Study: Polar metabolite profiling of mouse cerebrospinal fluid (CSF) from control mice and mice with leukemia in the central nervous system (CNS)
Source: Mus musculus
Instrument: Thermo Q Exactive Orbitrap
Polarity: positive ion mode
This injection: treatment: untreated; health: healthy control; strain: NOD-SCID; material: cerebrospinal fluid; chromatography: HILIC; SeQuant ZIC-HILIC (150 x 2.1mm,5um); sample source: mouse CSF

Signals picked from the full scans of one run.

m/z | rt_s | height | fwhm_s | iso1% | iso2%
442.059 | 532 | 1.4e6 | 11 | - | -
349.123 | 532 | 1.3e6 | 21 | - | -
285.046 | 532 | 1.3e6 | 11 | - | -
450.047 | 532 | 1.2e6 | 13 | - | -
179.040 | 532 | 1.2e6 | 10 | - | -
707.073 | 532 | 1.1e6 | 13 | - | -
395.046 | 532 | 1.0e6 | 10 | - | -
261.144 | 532 | 9.7e5 | 11 | - | -
113.034 | 532 | 9.5e5 | 14 | - | -
177.043 | 532 | 9.1e5 | 13 | - | -
306.866 | 532 | 7.3e5 | 19 | - | -
307.065 | 532 | 6.3e5 | 11 | - | -
117.076 | 532 | 5.0e5 | 11 | - | -
198.039 | 532 | 4.9e5 | 10 | - | -
343.163 | 534 | 2.3e6 | 10 | - | -
157.073 | 534 | 1.5e6 | 13 | - | -
503.050 | 534 | 1.4e6 | 10 | - | -
263.145 | 534 | 1.2e6 | 10 | - | -
230.095 | 534 | 1.2e6 | 10 | - | -
87.079 | 534 | 1.1e6 | 11 | - | -
72.055 | 534 | 9.9e5 | 11 | - | -
192.065 | 534 | 9.0e5 | 30 | - | -
87.055 | 534 | 8.8e5 | 13 | - | -
396.112 | 534 | 8.5e5 | 36 | - | -
228.086 | 534 | 8.5e5 | 36 | - | -
156.070 | 534 | 8.0e5 | 14 | - | -
348.068 | 534 | 7.9e5 | 10 | - | -
184.073 | 534 | 7.6e5 | 10 | - | -
353.222 | 534 | 7.1e5 | 59 | - | -
149.023 | 534 | 6.6e5 | 46 | - | -
355.170 | 534 | 6.0e5 | 11 | - | -
198.076 | 534 | 5.9e5 | 38 | - | -
194.084 | 534 | 5.3e5 | 19 | - | -
173.044 | 534 | 5.1e5 | 21 | - | -
140.070 | 534 | 4.9e5 | 48 | - | -
359.059 | 534 | 4.7e5 | 19 | - | -
193.081 | 534 | 4.4e5 | 14 | - | -
132.119 | 535 | 2.4e6 | 11 | - | -
227.102 | 535 | 1.9e6 | 70 | - | -
226.118 | 535 | 1.3e6 | 13 | - | -
132.092 | 535 | 1.1e6 | 14 | - | -
139.086 | 535 | 1.1e6 | 102 | - | -
145.049 | 535 | 1.1e6 | 33 | - | -
182.044 | 535 | 9.4e5 | 19 | - | -
156.084 | 535 | 7.4e5 | 16 | - | -
233.064 | 535 | 5.9e5 | 10 | - | -
156.085 | 535 | 4.8e5 | 54 | - | -
572.231 | 535 | 4.1e5 | 6 | - | -
154.097 | 537 | 1.8e6 | 22 | - | -
132.085 | 537 | 1.8e6 | 19 | - | -
197.092 | 537 | 1.0e6 | 71 | - | -
251.123 | 537 | 9.9e5 | 19 | - | -
95.060 | 537 | 9.4e5 | 48 | - | -
271.044 | 537 | 7.7e5 | 8 | - | -
289.054 | 537 | 6.9e5 | 19 | - | -
438.122 | 537 | 4.7e5 | 17 | - | -
98.060 | 537 | 4.4e5 | 24 | - | -
401.069 | 537 | 3.7e5 | 10 | - | -
377.070 | 538 | 1.4e6 | 36 | - | -
387.090 | 538 | 9.5e5 | 27 | - | -
176.055 | 538 | 9.0e5 | 38 | - | -
403.097 | 538 | 7.7e5 | 30 | - | -
372.092 | 538 | 5.0e5 | 30 | - | -
274.055 | 538 | 4.4e5 | 10 | - | -
345.055 | 540 | 1.6e6 | 16 | - | -
430.108 | 540 | 1.4e6 | 16 | - | -
538.057 | 540 | 9.6e5 | 21 | - | -
393.102 | 540 | 9.0e5 | 17 | - | -
347.058 | 540 | 9.0e5 | 29 | - | -
440.139 | 540 | 8.4e5 | 21 | - | -
209.092 | 540 | 8.2e5 | 70 | - | -
319.062 | 540 | 7.9e5 | 14 | - | -
328.103 | 540 | 6.8e5 | 11 | - | -
131.081 | 540 | 6.2e5 | 24 | - | -
108.044 | 540 | 5.8e5 | 51 | - | -
323.107 | 540 | 5.0e5 | 11 | - | -
112.112 | 540 | 4.2e5 | 131 | - | -
335.107 | 540 | 4.2e5 | 11 | - | -
391.086 | 540 | 3.8e5 | 16 | - | -
233.092 | 540 | 3.7e5 | 49 | - | -
388.086 | 540 | 3.6e5 | 8 | - | -
261.057 | 541 | 1.9e6 | 11 | - | -
205.081 | 541 | 1.1e6 | 19 | - | -
363.070 | 541 | 1.0e6 | 8 | - | -
186.087 | 541 | 8.4e5 | 16 | - | -
229.129 | 541 | 7.2e5 | 10 | - | -
321.128 | 541 | 6.6e5 | 48 | - | -
357.118 | 541 | 4.9e5 | 11 | - | -
234.060 | 541 | 4.8e5 | 6 | - | -
242.065 | 543 | 1.9e6 | 14 | - | -
235.092 | 543 | 1.7e6 | 46 | - | -
291.118 | 543 | 1.5e6 | 16 | - | -
350.107 | 543 | 1.4e6 | 38 | - | -
264.071 | 543 | 1.4e6 | 36 | - | -
189.037 | 543 | 8.9e5 | 10 | - | -
378.102 | 543 | 8.9e5 | 17 | - | -
376.087 | 543 | 8.2e5 | 13 | - | -
345.091 | 543 | 8.0e5 | 16 | - | -
286.052 | 543 | 7.6e5 | 8 | - | -
306.117 | 543 | 6.9e5 | 13 | - | -
373.073 | 543 | 5.9e5 | 8 | - | -
230.026 | 543 | 5.5e5 | 8 | - | -
355.071 | 543 | 5.5e5 | 10 | - | -
175.107 | 543 | 5.2e5 | 16 | - | -
344.096 | 543 | 5.0e5 | 11 | - | -
329.097 | 543 | 4.9e5 | 11 | - | -
123.084 | 543 | 4.1e5 | 119 | - | -
188.103 | 543 | 4.0e5 | 10 | - | -
276.090 | 543 | 3.9e5 | 8 | - | -
211.071 | 543 | 3.8e5 | 16 | - | -
273.071 | 543 | 3.7e5 | 17 | - | -
166.071 | 545 | 2.1e6 | 13 | - | -
322.112 | 545 | 2.0e6 | 71 | - | -
372.129 | 545 | 2.0e6 | 14 | - | -
377.085 | 545 | 1.7e6 | 11 | - | -
259.092 | 545 | 1.7e6 | 11 | - | -
200.055 | 545 | 1.4e6 | 11 | - | -
330.081 | 545 | 1.4e6 | 27 | - | -
203.052 | 545 | 1.3e6 | 11 | - | -
255.097 | 545 | 1.1e6 | 25 | - | -
391.101 | 545 | 1.1e6 | 22 | - | -
365.118 | 545 | 9.5e5 | 21 | - | -
275.075 | 545 | 9.0e5 | 29 | - | -
315.068 | 545 | 8.2e5 | 11 | - | -
265.085 | 545 | 7.9e5 | 10 | - | -
223.092 | 545 | 7.6e5 | 10 | - | -
375.090 | 545 | 7.3e5 | 36 | - | -
140.034 | 545 | 6.9e5 | 40 | - | -
226.092 | 545 | 6.7e5 | 6 | - | -
282.081 | 545 | 6.6e5 | 11 | - | -
304.149 | 545 | 6.5e5 | 13 | - | -
267.118 | 545 | 6.1e5 | 13 | - | -
259.128 | 545 | 5.8e5 | 10 | - | -
371.133 | 545 | 5.6e5 | 11 | - | -
361.123 | 545 | 5.4e5 | 17 | - | -
458.149 | 545 | 5.4e5 | 13 | - | -
193.090 | 545 | 3.7e5 | 8 | - | -
405.100 | 545 | 3.6e5 | 13 | - | -
208.060 | 545 | 3.6e5 | 13 | - | -
343.112 | 545 | 3.5e5 | 14 | - | -
170.081 | 545 | 3.5e5 | 132 | - | -
361.075 | 545 | 3.4e5 | 14 | - | -
295.084 | 545 | 3.4e5 | 10 | - | -
351.091 | 545 | 2.7e5 | 10 | - | -
149.071 | 546 | 2.6e6 | 137 | - | -
362.227 | 546 | 2.2e6 | 16 | 31 | -
344.217 | 546 | 1.4e6 | 17 | - | -
386.145 | 546 | 1.4e6 | 29 | - | -
128.070 | 546 | 1.3e6 | 41 | - | -
118.050 | 546 | 1.1e6 | 24 | - | -
257.065 | 546 | 1.1e6 | 13 | - | -
177.087 | 546 | 9.5e5 | 22 | - | -
419.080 | 546 | 8.9e5 | 13 | - | -
367.149 | 546 | 7.0e5 | 16 | - | -
191.139 | 546 | 6.4e5 | 11 | - | -
348.091 | 546 | 6.1e5 | 17 | - | -
316.063 | 546 | 5.8e5 | 10 | - | -
323.094 | 546 | 5.1e5 | 8 | - | -
430.042 | 546 | 3.3e5 | 11 | - | -
229.118 | 548 | 1.2e6 | 44 | - | -
198.097 | 548 | 1.1e6 | 35 | - | -
293.086 | 548 | 7.2e5 | 25 | - | -
165.051 | 548 | 5.0e5 | 19 | - | -
127.086 | 548 | 4.5e5 | 25 | - | -
121.076 | 548 | 4.4e5 | 57 | - | -
107.060 | 549 | 9.9e5 | 67 | - | -
337.549 | 549 | 9.4e5 | 24 | - | -
126.074 | 549 | 4.1e5 | 56 | - | -
111.044 | 551 | 2.1e6 | 24 | - | -
284.075 | 551 | 1.3e6 | 13 | - | -
233.113 | 551 | 6.4e5 | 22 | - | -
329.134 | 551 | 4.7e5 | 11 | - | -
147.092 | 551 | 4.3e5 | 13 | - | -
81.033 | 551 | 3.8e5 | 19 | - | -
171.149 | 551 | 3.5e5 | 492 | - | -
83.049 | 551 | 3.2e5 | 17 | - | -
146.092 | 553 | 1.3e6 | 14 | - | -
251.102 | 553 | 7.4e5 | 30 | - | -
157.061 | 553 | 5.4e5 | 24 | - | -
266.065 | 553 | 5.3e5 | 16 | - | -
80.049 | 553 | 5.1e5 | 21 | - | -
430.144 | 553 | 4.3e5 | 13 | - | -
169.058 | 554 | 2.7e6 | 14 | - | -
169.097 | 554 | 2.3e6 | 70 | 16 | -
147.125 | 554 | 1.6e6 | 19 | - | -
130.090 | 554 | 1.3e6 | 17 | - | -
130.011 | 554 | 1.3e6 | 6 | - | -
345.078 | 554 | 1.1e6 | 21 | - | -
225.123 | 554 | 5.7e5 | 14 | - | -
358.163 | 554 | 5.1e5 | 14 | - | -
170.057 | 554 | 4.9e5 | 13 | - | -
147.062 | 554 | 4.8e5 | 14 | - | -
147.061 | 554 | 4.7e5 | 16 | - | -
211.107 | 554 | 4.4e5 | 60 | - | -
392.287 | 554 | 4.3e5 | 10 | - | -
130.035 | 554 | 3.7e5 | 16 | - | -
210.072 | 554 | 3.7e5 | 11 | - | -
267.090 | 554 | 2.9e5 | 19 | - | -
161.128 | 556 | 7.9e5 | 11 | - | -
293.145 | 556 | 7.9e5 | 11 | - | -
